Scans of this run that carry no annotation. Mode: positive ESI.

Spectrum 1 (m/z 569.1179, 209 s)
136.0858 72; 142.0233 45; 157.1595 28; 166.9509 43; 197.0455 70; 208.0173 55; 217.1519 11; 263.9388 62; 312.3285 79; 347.0265 55; 349.1839 62; 349.2620 100; 369.9998 89; 461.0787 64; 493.2991 23; 511.3058 70; 517.5353 68; 535.9798 70

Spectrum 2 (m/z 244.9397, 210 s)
103.0566 32; 109.0262 44; 115.0548 82; 117.0539 37; 117.0727 32; 118.0649 100; 120.9701 39; 130.0665 52; 132.0822 81; 136.9718 34; 142.0664 64; 144.0812 46; 146.0628 64; 156.0163 32; 158.0865 36; 159.0889 55; 160.0746 29; 170.0614 29; 182.0033 36; 200.1278 42; 203.0582 33; 240.9087 31

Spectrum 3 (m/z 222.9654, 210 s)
102.9290 4; 105.0339 3; 108.9452 3; 109.0075 3; 116.9696 2; 120.0233 3; 120.8541 3; 120.8830 3; 120.9460 3; 121.0284 100; 121.9923 3; 122.0315 7; 123.0321 6; 146.1851 3; 147.0464 2; 162.0307 9; 175.0387 34; 176.0429 4; 177.0195 5; 190.0219 3; 208.0191 21; 209.0227 4

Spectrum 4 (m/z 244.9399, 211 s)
115.0562 20; 117.0539 23; 118.0649 24; 130.0658 52; 132.0764 18; 135.9721 16; 142.0663 22; 144.0800 36; 146.0606 81; 147.0600 16; 159.0910 100; 160.0713 10; 160.9168 13; 169.0766 15; 170.0551 16; 171.0674 12; 178.9286 21; 181.0246 14; 188.0703 36; 201.1004 14; 213.9814 16; 216.0242 14

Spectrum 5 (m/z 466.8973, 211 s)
132.0188 18; 159.0996 31; 187.0835 27; 188.0866 21; 208.0231 27; 223.0372 25; 228.0099 33; 240.0508 25; 245.0228 100; 245.1015 28; 246.0231 65; 247.0170 25; 247.1674 25; 248.0317 27; 259.0629 15; 263.0369 30; 344.9385 25; 375.3481 15; 424.2374 20; 464.8730 15; 465.2505 13; 465.3022 24

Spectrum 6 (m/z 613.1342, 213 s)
215.9306 76; 229.1774 59; 239.1019 71; 241.0385 47; 264.9583 98; 317.0170 71; 346.1520 58; 359.2411 54; 361.9774 61; 397.9821 58; 398.4905 70; 412.9258 66; 415.9686 100; 418.1757 73; 438.8107 49; 448.8400 49; 479.7082 76; 485.9269 49; 488.8357 61; 507.4876 58; 589.8480 73; 593.3188 61

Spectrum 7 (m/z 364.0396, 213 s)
98.0004 48; 105.0727 42; 107.9690 46; 115.0551 29; 130.0685 57; 130.0844 59; 132.0815 100; 133.0842 48; 146.0624 29; 160.9168 36; 182.0731 62; 188.0702 36; 201.0919 35; 216.8704 45; 228.1210 36; 230.0459 39; 232.8315 38; 233.9870 40; 259.0500 34; 319.3672 41

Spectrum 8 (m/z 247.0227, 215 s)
115.0537 39; 117.0569 57; 118.0642 78; 119.0711 38; 130.0639 98; 130.9325 21; 132.0802 70; 134.9760 24; 141.0549 22; 142.0655 41; 143.0720 41; 144.0802 33; 145.0564 22; 146.0599 39; 148.9608 20; 155.0633 20; 158.0849 72; 159.0904 100; 170.0603 52; 173.0620 22; 188.0683 41; 230.9223 26

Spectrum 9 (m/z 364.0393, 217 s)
103.0567 9; 105.0707 11; 108.0435 8; 113.9944 7; 114.8481 5; 115.0551 12; 117.0537 5; 118.0686 6; 129.8689 6; 130.0660 39; 131.0688 11; 131.9959 6; 132.0808 100; 133.0840 11; 134.0849 5; 142.0670 5; 146.0601 5; 187.0754 5; 188.0788 10; 244.9010 6; 258.9284 5; 323.2346 5

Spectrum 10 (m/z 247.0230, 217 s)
95.0828 15; 115.0548 48; 116.0543 14; 117.0623 39; 118.0666 33; 130.0645 60; 132.0811 71; 140.0528 16; 140.8942 15; 142.0650 66; 143.0745 22; 144.0812 45; 146.0600 79; 146.0938 15; 147.0589 15; 156.0338 18; 159.0923 100; 170.0580 31; 170.0849 17; 171.0596 19; 188.0690 21; 189.0679 16

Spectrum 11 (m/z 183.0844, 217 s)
97.9394 28; 97.9650 18; 111.9973 34; 114.9571 35; 120.9636 27; 123.0764 36; 128.0675 4; 130.0685 24; 131.0715 20; 156.0134 100; 158.1441 8; 168.0121 35; 181.0782 34

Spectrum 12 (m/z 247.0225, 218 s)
103.0579 13; 115.0558 49; 116.0572 19; 117.0592 32; 118.0649 41; 130.0669 51; 131.0727 9; 132.0819 63; 133.0875 12; 142.0658 31; 143.0722 30; 144.0808 24; 146.0609 62; 147.0599 7; 156.9849 6; 157.0997 7; 158.0866 21; 159.0913 100; 160.0962 8; 170.0605 45; 171.0602 10; 188.0720 33

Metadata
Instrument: maXis
Method: Bruker maXis qTOF, positive ESI, C18 reversed phase LC-MS/MS
Run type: standard
Material: natural product library compound MLS001158468
Dataset: NIH Natural Products Library
Accession: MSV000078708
